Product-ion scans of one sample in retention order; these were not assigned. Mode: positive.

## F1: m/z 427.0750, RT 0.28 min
HIGH [above 50% of base peak] at m/z 321.049	307.033	279.039	261.028	243.018	219.018	201.007	84.911.
MID [10-50%] at m/z 367.055	297.050	237.029	189.007	182.996	177.007	170.996	161.012	158.996	143.002	98.975.
LOW [below 10%] at m/z 325.044	265.068	265.025	231.017	195.017	163.980	155.020	134.996	116.986	112.895	53.996.

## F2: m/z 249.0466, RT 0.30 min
HIGH [above 50% of base peak] at m/z 249.046	189.024	147.014	129.003.
MID [10-50%] at m/z 221.051	177.024	173.029	171.014	161.029	159.014	155.019	143.019	131.019	119.019.
LOW [below 10%] at m/z 239.062	231.035	219.035	207.035	203.039	201.025	191.040	185.110	185.029	183.014	177.007	170.030	167.020	153.004	149.012	120.065	116.986	105.003	101.008	98.975	97.028	74.060.

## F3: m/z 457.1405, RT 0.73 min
HIGH [above 50% of base peak] at m/z 315.042	297.032.
MID [10-50%] at m/z 217.075	199.064.
LOW [below 10%] at m/z 279.021	258.209	245.071	147.817	143.894	143.107	83.007.

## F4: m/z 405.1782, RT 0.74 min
HIGH [above 50% of base peak] at m/z 245.070	217.075.
MID [10-50%] at m/z 227.059	199.064.
LOW [below 10%] at m/z 359.174	263.080	235.085	72.081.

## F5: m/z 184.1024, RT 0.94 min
HIGH [above 50% of base peak] at m/z 184.102.
MID [10-50%] at m/z 138.091	138.055.
LOW [below 10%] at m/z 161.012	148.829	98.060	87.044.

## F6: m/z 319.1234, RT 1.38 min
HIGH [above 50% of base peak] at m/z 191.040.
MID [10-50%] at m/z 261.131	233.052	215.040	173.029.
LOW [below 10%] at m/z 301.116	174.014	104.976.

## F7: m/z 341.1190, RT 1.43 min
HIGH [above 50% of base peak] at m/z 341.118.
LOW [below 10%] at m/z 124.158	116.942.

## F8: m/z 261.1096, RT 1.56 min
HIGH [above 50% of base peak] at m/z 261.109.
MID [10-50%] at m/z 146.045	86.096.
LOW [below 10%] at m/z 138.825.

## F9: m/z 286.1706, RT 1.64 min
HIGH [above 50% of base peak] at m/z 286.170.
MID [10-50%] at m/z 268.160	254.090.
LOW [below 10%] at m/z 261.902	100.895.

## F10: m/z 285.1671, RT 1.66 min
HIGH [above 50% of base peak] at m/z 285.167.
MID [10-50%] at m/z 267.157	253.086.
LOW [below 10%] at m/z 225.882	225.092	221.061	185.083	161.060.

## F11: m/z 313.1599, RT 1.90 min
HIGH [above 50% of base peak] at m/z 251.140.
MID [10-50%] at m/z 298.851	295.166	269.150	253.300	233.127	201.042	91.873	77.109.

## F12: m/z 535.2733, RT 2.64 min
HIGH [above 50% of base peak] at m/z 279.132.
MID [10-50%] at m/z 192.039	169.059	152.032.
LOW [below 10%] at m/z 455.323	395.055	365.083	280.133	268.863	262.103	220.035	215.841	205.048	193.046	177.015	167.070	151.048	133.086	131.071	103.039	89.060.

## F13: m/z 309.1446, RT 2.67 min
HIGH [above 50% of base peak] at m/z 309.142.
MID [10-50%] at m/z 291.133	139.050	99.080	71.086.
LOW [below 10%] at m/z 291.190	291.158	265.155	251.125	247.144	233.115	225.090	211.075	205.121	181.049	171.101	165.065	161.096	148.062	137.096	135.080	127.111	125.095	121.040	111.043	107.085	99.043	97.028	85.029	83.049	81.070	71.049	67.054	55.055.

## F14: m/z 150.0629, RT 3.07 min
HIGH [above 50% of base peak] at m/z 150.063	106.037.
MID [10-50%] at m/z 105.033.
LOW [below 10%] at m/z 96.052	95.049.

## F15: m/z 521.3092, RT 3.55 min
HIGH [above 50% of base peak] at m/z 521.309.
MID [10-50%] at m/z 125.096	89.059.
LOW [below 10%] at m/z 362.216	341.210.

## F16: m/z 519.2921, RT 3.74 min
HIGH [above 50% of base peak] at m/z 519.287.
MID [10-50%] at m/z 461.289	107.086.
LOW [below 10%] at m/z 309.372	125.096	123.081	99.080	89.060	69.034	51.068.

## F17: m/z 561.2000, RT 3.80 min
HIGH [above 50% of base peak] at m/z 323.080	197.012.
MID [10-50%] at m/z 341.091	313.097	295.085	215.023.
LOW [below 10%] at m/z 515.195	455.256	277.074	237.044	195.970	191.059	179.002.

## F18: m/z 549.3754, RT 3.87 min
HIGH [above 50% of base peak] at m/z 549.380.
MID [10-50%] at m/z 335.183.
LOW [below 10%] at m/z 475.662	412.764	279.232	165.089	123.041	95.086	95.004	81.070.

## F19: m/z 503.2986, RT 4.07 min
HIGH [above 50% of base peak] at m/z 503.299.
MID [10-50%] at m/z 127.112	95.085.
LOW [below 10%] at m/z 195.244	190.187	167.056	125.096	107.085	81.070	73.038	64.093	59.050.

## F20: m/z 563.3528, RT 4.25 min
HIGH [above 50% of base peak] at m/z 447.271.
MID [10-50%] at m/z 505.313	461.287	421.256	403.245	363.215	361.237	319.190	261.781	250.998	230.952	108.972.

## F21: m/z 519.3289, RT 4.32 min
HIGH [above 50% of base peak] at m/z 403.205	363.216	184.074	158.817.
MID [10-50%] at m/z 432.146	137.059	104.107	68.980	59.050	53.902.

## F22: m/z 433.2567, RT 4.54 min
HIGH [above 50% of base peak] at m/z 361.231	242.216	134.837	133.102	119.086	109.101	105.070	95.085	71.086.
MID [10-50%] at m/z 78.045.

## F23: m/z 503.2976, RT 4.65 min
HIGH [above 50% of base peak] at m/z 133.086	125.096	105.033	89.060	83.086.
MID [10-50%] at m/z 428.748	201.164	189.164	147.117	127.111	123.116	123.081	121.101	109.101	107.086	105.070	99.026	95.931	95.086.

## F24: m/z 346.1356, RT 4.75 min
HIGH [above 50% of base peak] at m/z 341.130	190.953	172.943.
MID [10-50%] at m/z 323.120	154.932	56.965.
LOW [below 10%] at m/z 305.109	261.174	243.164	242.239	213.969	208.964	195.959	156.948	136.921	91.054	85.029	81.070.

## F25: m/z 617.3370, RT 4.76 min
HIGH [above 50% of base peak] at m/z 369.195	351.185.
MID [10-50%] at m/z 333.174	285.102	269.106	267.090	255.090	247.085	229.074.
LOW [below 10%] at m/z 287.114	277.801	231.090	189.057	84.880.

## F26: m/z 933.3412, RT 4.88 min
HIGH [above 50% of base peak] at m/z 619.224	469.047	451.036	371.081	267.054	197.012	149.060.
MID [10-50%] at m/z 389.093	347.011	345.064	327.054	285.065	241.039	223.028	215.023	105.034.
LOW [below 10%] at m/z 595.794	468.495	348.709	249.044	190.953	179.002	174.081	153.177	103.077	83.945	57.021.

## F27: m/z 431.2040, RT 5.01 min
HIGH [above 50% of base peak] at m/z 431.204.
MID [10-50%] at m/z 367.147.
LOW [below 10%] at m/z 356.671	349.137	298.273	287.190	254.247	163.074	133.101	121.101	118.042	109.101	107.085	105.070	95.086	93.070	81.070.

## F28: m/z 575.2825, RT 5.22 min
HIGH [above 50% of base peak] at m/z 575.282.
MID [10-50%] at m/z 455.332	142.938	89.060.
LOW [below 10%] at m/z 552.116	183.151	73.884.

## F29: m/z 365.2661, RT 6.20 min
HIGH [above 50% of base peak] at m/z 365.267.
LOW [below 10%] at m/z 339.823	333.201	324.195	307.272	294.210	225.989	185.132	161.133	159.117	157.101	154.167	71.086	70.904	67.055	57.070.

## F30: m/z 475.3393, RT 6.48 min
HIGH [above 50% of base peak] at m/z 475.338.
MID [10-50%] at m/z 457.332	363.172	307.110	251.047	149.133	133.100	95.086	81.070	57.070.
LOW [below 10%] at m/z 304.249	303.106	151.112	135.116	107.086	69.070	59.927	57.972.

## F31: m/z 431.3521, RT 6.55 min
HIGH [above 50% of base peak] at m/z 431.356	81.070.
MID [10-50%] at m/z 413.341	395.331	385.347	367.335	275.273	227.179	199.148	191.180	187.148	177.164	173.132	163.148	149.132	147.117	145.101	135.117	133.101	123.117	121.101	119.085	111.117	111.081	109.101	107.086	97.101	95.085	93.070	89.060	85.101	83.086	71.086	69.070	67.055	57.070.

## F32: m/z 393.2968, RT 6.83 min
HIGH [above 50% of base peak] at m/z 393.298.
MID [10-50%] at m/z 157.101	109.101.
LOW [below 10%] at m/z 391.253	387.847	264.230	256.234	225.165	208.126	201.164	197.135	173.134	159.118	145.101	135.117	127.915	107.085	103.116	97.101	95.085	81.070	78.914	71.086	69.070	57.070.

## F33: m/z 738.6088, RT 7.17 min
HIGH [above 50% of base peak] at m/z 73.065.
MID [10-50%] at m/z 145.122	55.055.

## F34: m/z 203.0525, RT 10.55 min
HIGH [above 50% of base peak] at m/z 203.052.
MID [10-50%] at m/z 192.911	84.960.
LOW [below 10%] at m/z 162.008.

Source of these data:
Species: Homo sapiens
Mass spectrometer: Q Exactive
Study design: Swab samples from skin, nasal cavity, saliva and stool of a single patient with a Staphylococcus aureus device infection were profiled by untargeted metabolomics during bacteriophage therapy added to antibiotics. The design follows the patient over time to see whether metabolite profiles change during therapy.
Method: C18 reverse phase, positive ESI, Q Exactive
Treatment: bacteriophage therapy with antibiotics
Extract: ethanol-water (1:1)
Time: day 6
Clinical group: Staphylococcus aureus device infection
Material: skin swab
Title: Bacteriophage
Keywords: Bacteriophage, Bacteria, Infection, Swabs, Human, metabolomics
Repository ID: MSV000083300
